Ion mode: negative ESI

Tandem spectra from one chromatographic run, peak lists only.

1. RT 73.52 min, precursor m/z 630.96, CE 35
218.86 23
220.77 100
280.91 75
319.00 16
330.93 52
380.87 43
430.88 33
542.94 17
583.07 32
630.99 31

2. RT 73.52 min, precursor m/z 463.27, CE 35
208.92 13
209.85 2
404.86 13
445.21 49
446.19 22
447.19 100
448.20 33
449.28 9
461.21 4
463.35 4

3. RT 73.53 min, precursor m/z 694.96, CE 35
630.83 100
631.93 8

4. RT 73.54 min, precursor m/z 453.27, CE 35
407.18 100
408.19 18
434.82 8

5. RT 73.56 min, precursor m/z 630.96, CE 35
219.02 34
220.97 100
280.98 60
318.97 21
330.92 48
368.83 22
380.89 45
431.03 22
585.03 33
630.88 38

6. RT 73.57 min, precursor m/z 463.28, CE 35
208.92 15
404.93 12
405.90 2
445.26 49
446.25 20
447.27 100
448.28 40
449.24 9
463.38 4

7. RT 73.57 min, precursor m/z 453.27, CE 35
407.18 100
408.18 17
434.89 8

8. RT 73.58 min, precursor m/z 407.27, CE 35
389.24 100
390.22 39

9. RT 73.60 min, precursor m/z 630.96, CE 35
218.97 31
221.03 100
280.91 73
330.89 37
380.90 63
430.80 51
583.13 47
584.93 33
587.01 32
630.93 44

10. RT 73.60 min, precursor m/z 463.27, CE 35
208.95 11
404.85 13
445.26 44
446.22 19
447.19 100
448.18 38
449.22 11
461.15 2
463.23 5

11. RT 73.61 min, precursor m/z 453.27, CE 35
407.22 100
408.35 17
434.97 8

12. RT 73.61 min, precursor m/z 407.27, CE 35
389.21 100
390.23 37

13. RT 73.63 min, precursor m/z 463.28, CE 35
208.93 14
404.18 3
404.88 14
445.19 59
446.48 35
447.26 100
448.28 39
449.35 8
461.30 4
463.37 4

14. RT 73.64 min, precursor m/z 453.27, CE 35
407.16 100
408.14 15
434.89 6

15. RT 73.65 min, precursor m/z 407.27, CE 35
389.25 100
390.22 41

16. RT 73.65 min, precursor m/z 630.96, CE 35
218.93 28
220.79 100
281.03 42
299.16 20
318.97 17
331.06 35
380.83 31
585.11 22
613.12 15
630.94 25

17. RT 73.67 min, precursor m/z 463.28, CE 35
209.00 10
209.92 2
404.81 10
445.20 47
446.23 23
447.15 100
448.18 37
449.22 8
461.23 2
463.30 4

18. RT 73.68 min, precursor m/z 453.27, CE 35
407.19 100
408.18 15
434.84 7

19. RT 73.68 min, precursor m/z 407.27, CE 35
389.20 100
390.22 41

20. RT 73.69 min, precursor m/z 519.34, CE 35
264.97 15
475.21 36
476.22 14
477.34 6
501.28 100
502.33 43
503.32 55
504.31 16
505.36 7
519.38 11

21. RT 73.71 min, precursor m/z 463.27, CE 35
208.91 12
404.79 16
405.85 2
445.26 61
446.44 31
447.26 100
448.21 40
449.18 14
461.28 3
463.32 5

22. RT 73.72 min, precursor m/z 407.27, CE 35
389.21 100
390.21 37

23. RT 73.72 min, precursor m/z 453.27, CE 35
407.24 100
408.23 13
434.84 7

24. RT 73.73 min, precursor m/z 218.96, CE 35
160.87 100
161.90 6
174.90 4

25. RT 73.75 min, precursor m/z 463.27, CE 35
208.96 12
404.85 17
405.91 3
445.25 53
446.23 20
447.24 100
448.19 35
449.17 9
461.26 4
463.23 5

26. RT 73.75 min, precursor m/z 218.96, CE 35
160.91 100
161.90 6
174.93 5

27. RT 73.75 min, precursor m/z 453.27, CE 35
407.25 100
408.22 16
434.95 6

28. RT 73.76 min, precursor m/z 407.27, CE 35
389.21 100
390.21 43

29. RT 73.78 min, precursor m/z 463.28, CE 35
208.89 12
404.86 14
405.94 4
445.25 60
446.49 33
447.25 100
448.25 40
449.34 10
461.28 4
463.37 4

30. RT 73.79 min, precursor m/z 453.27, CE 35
407.19 100
408.21 17
434.95 8

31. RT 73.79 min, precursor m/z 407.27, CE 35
389.27 100
390.25 40

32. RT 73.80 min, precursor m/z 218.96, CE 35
160.85 100
161.90 5
174.91 3

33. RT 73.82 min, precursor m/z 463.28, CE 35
208.91 12
404.13 2
404.90 10
445.21 48
446.25 17
447.25 100
448.27 30
449.28 10
461.33 4
463.30 3

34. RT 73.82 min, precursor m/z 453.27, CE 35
407.16 100
408.19 14
434.85 7

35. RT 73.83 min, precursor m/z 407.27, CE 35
389.20 100
390.19 39

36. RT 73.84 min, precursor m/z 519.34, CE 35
264.97 15
475.23 40
476.20 15
501.25 100
502.31 43
503.26 64
504.30 19
505.42 8
517.33 6
519.50 10

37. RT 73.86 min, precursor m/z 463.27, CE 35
208.93 14
210.08 3
404.86 15
445.20 54
446.31 28
447.21 100
448.21 41
449.19 10
461.20 4
463.35 5

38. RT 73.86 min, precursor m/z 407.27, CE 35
389.27 100
390.21 37

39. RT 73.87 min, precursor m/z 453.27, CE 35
407.17 100
408.29 18
434.86 7

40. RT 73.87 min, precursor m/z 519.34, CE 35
265.06 14
475.27 38
476.28 16
477.27 9
501.33 100
502.38 43
503.32 61
504.32 19
517.27 8
519.34 12

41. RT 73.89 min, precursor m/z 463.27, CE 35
208.97 12
404.91 13
405.90 3
445.21 49
446.25 19
447.22 100
448.25 39
449.28 8
461.26 3
463.26 3

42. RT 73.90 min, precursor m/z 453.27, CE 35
407.20 100
408.17 19
434.91 7

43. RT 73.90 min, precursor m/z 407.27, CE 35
389.20 100
390.20 39

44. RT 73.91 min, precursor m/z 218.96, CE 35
160.88 100
161.88 6
174.87 3

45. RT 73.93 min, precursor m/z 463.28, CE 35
208.93 15
403.79 2
404.80 15
445.25 57
446.44 27
447.29 100
448.26 38
449.29 9
461.32 3
463.28 5

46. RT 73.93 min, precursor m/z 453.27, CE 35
407.15 100
408.29 17
434.85 7

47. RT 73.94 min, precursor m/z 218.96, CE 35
160.91 100
161.89 6
175.01 3

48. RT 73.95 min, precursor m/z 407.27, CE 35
389.24 100
390.25 41

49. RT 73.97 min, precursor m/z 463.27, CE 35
208.89 11
404.87 13
405.88 2
445.17 50
446.39 29
447.21 100
448.21 34
449.27 10
461.26 3
463.25 3

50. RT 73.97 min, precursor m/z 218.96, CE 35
160.92 100
162.00 6
174.99 2

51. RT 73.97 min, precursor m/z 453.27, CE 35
407.20 100
408.20 16
434.90 7

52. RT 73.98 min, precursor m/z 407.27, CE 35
389.25 100
390.24 37

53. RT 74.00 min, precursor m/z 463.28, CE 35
208.93 13
210.02 3
404.86 12
405.83 3
445.20 52
446.31 24
447.20 100
448.21 39
449.19 12
463.23 3

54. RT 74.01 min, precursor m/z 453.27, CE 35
407.15 100
408.21 17
434.88 8

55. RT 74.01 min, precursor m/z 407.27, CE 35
389.19 100
390.22 37

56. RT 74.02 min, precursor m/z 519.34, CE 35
265.04 18
475.28 34
476.32 15
477.28 8
501.33 100
502.30 41
503.29 61
504.24 16
517.32 8
519.37 12

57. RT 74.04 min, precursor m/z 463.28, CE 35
208.90 10
209.96 3
404.82 13
445.21 45
446.23 17
447.17 100
448.17 35
449.21 10
461.33 3
463.29 3

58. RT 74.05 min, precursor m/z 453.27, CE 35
407.20 100
408.18 17
434.87 8

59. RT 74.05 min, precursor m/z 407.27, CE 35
389.26 100
390.24 39

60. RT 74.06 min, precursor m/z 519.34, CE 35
265.05 19
475.25 39
476.29 17
477.29 8
501.29 100
502.28 48
503.30 61
504.29 18
505.37 8
519.24 15

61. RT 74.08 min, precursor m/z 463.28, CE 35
208.92 13
210.06 3
404.15 3
404.86 12
445.18 49
446.22 22
447.20 100
448.24 35
449.29 11
463.33 3

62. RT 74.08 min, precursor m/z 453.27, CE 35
407.17 100
408.24 17
434.87 7

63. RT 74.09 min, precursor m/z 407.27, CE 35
389.23 100
390.20 41

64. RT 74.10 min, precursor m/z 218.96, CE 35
160.89 100
161.89 6
174.98 3

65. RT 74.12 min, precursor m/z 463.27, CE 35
208.89 12
404.87 12
405.89 3
445.18 50
446.22 20
447.18 100
448.21 36
449.19 7
461.21 3
463.33 4

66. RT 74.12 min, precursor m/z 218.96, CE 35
160.87 100
161.94 5
174.94 3

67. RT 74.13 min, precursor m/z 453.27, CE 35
407.20 100
408.23 17
434.94 6

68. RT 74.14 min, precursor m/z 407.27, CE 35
389.20 100
390.18 39

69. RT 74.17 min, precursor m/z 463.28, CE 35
208.94 11
371.21 2
403.97 2
404.89 13
445.24 49
446.25 19
447.23 100
448.22 35
449.33 10
463.21 5

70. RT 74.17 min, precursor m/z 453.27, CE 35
407.20 100
408.22 17
434.97 8

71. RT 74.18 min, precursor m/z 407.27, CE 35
389.30 100
390.26 43

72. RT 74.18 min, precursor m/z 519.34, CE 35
265.01 16
475.22 35
476.26 16
477.38 8
501.28 100
502.33 43
503.36 64
504.35 17
505.30 9
519.32 15

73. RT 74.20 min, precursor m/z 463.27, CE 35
208.99 14
404.94 12
405.85 2
445.21 44
446.16 18
447.18 100
448.21 35
449.23 8
461.30 3
463.43 4

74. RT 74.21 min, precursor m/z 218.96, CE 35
160.87 100
161.82 7
174.91 4

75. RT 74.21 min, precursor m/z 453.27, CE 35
407.21 100
408.18 17
434.84 8

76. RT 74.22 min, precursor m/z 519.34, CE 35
264.98 17
475.25 38
476.26 16
477.29 6
501.26 100
502.28 45
503.26 54
504.23 16
505.34 7
519.31 11

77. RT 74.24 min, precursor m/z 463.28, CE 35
208.97 11
404.80 13
405.86 3
445.26 57
446.48 31
447.23 100
448.20 40
449.27 10
461.27 4
463.20 4

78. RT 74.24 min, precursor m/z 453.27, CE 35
407.21 100
408.17 17
434.94 6

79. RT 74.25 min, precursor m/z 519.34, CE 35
265.00 16
475.20 39
476.20 16
501.28 100
502.33 44
503.34 60
504.32 16
505.30 8
517.31 9
519.38 12

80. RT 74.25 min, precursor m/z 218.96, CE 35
160.91 100
161.97 6
175.00 2

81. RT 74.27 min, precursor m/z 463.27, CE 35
208.94 12
210.01 2
404.74 13
445.22 56
446.25 23
447.20 100
448.19 38
449.29 11
461.29 3
463.20 4

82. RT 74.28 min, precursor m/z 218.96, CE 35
160.86 100
161.82 6
174.92 3

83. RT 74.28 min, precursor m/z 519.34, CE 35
265.05 14
475.17 45
476.20 18
477.35 7
501.32 100
502.45 55
503.32 57
504.35 24
505.41 8
519.39 13

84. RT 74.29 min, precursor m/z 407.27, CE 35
389.26 100
390.24 40

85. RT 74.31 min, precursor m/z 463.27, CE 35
209.03 12
209.94 3
404.73 16
445.21 47
446.23 17
447.21 100
448.23 37
449.21 10
461.30 3
463.24 4

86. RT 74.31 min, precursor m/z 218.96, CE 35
160.85 100
161.88 7
174.81 3

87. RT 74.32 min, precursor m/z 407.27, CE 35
389.28 100
390.23 39

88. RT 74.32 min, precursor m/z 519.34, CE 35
265.08 17
475.26 39
476.28 16
477.32 9
501.31 100
502.31 45
503.28 61
504.39 20
505.30 9
519.36 14

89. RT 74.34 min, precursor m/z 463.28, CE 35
208.88 12
210.04 2
404.82 15
445.23 59
446.44 30
447.27 100
448.25 41
449.25 12
461.35 4
463.33 3

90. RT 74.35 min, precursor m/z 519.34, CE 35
265.00 15
475.23 35
476.22 16
477.35 9
501.29 100
502.32 44
503.29 58
504.27 17
505.29 9
519.26 13

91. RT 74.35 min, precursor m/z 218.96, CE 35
160.87 100
161.91 4
174.96 3

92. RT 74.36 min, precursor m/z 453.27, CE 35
407.15 100
408.18 19
434.89 6

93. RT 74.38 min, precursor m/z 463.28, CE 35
209.01 12
404.86 12
405.82 2
445.19 49
446.18 22
447.23 100
448.19 38
449.32 11
461.32 3
463.22 4

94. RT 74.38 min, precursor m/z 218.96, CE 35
160.87 100
161.84 6
174.89 3

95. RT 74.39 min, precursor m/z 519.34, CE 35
265.00 20
475.25 35
476.28 16
501.30 100
502.33 44
503.31 56
504.31 20
505.23 8
517.36 7
519.34 13

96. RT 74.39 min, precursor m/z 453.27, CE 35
407.17 100
408.17 19
434.87 8

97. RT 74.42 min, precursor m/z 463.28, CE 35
208.98 13
209.99 3
404.84 12
445.24 60
446.41 29
447.27 100
448.24 41
449.28 11
461.19 3
463.26 4

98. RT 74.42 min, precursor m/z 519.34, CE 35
265.04 14
475.27 36
476.23 13
477.24 8
501.28 100
502.27 40
503.25 59
504.21 16
505.33 8
519.30 11

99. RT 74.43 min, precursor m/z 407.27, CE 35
389.26 100
390.23 36

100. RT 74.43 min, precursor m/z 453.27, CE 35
407.24 100
408.21 17
434.91 7
